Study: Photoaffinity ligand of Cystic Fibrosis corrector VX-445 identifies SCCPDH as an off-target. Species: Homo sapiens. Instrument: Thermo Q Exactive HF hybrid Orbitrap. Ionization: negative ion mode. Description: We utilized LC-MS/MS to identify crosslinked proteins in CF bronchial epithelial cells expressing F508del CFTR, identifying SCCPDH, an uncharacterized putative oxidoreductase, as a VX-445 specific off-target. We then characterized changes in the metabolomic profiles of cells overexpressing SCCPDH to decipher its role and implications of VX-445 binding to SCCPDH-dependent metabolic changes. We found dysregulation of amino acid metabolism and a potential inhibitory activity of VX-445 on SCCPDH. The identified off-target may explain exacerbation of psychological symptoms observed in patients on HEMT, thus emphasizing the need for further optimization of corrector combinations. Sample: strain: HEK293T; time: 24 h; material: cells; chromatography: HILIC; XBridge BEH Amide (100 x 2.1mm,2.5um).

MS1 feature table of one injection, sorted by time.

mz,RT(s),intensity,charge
271.104,377,6.6e4,1
269.088,377,3.1e4,-
132.867,377,5.2e4,-
119.034,378,2.6e4,-
217.048,378,1.6e5,1
244.067,378,3.2e4,-
215.033,380,8.6e4,1
293.049,380,2.3e4,-
242.052,381,2.4e4,-
144.923,381,2.2e5,1
136.891,381,1.9e5,-
235.926,381,1.9e5,1
102.932,381,8.8e4,-
118.917,381,2.6e5,1
136.891,381,1.9e5,-
216.853,381,1.8e5,-
98.939,381,1.5e5,-
145.923,381,1.4e5,-
117.928,381,1.3e5,-
118.923,381,1.1e5,-
135.894,381,6.9e4,-
114.933,381,5.7e4,-
113.925,381,4.9e4,-
469.781,381,4.6e4,-
217.854,381,3.6e4,-
212.911,381,3.4e4,-
132.899,381,3.3e4,-
117.918,381,3.3e4,-
184.915,381,3.0e4,-
238.836,381,2.9e4,-
306.823,381,2.5e4,-
278.981,382,3.3e4,-
194.905,382,3.2e4,-
129.936,382,2.7e4,-
120.012,388,2.7e4,-
119.034,389,2.7e4,-
179.056,390,2.0e5,-
225.061,390,1.5e5,1
102.957,390,3.3e4,-
269.088,390,2.8e4,-
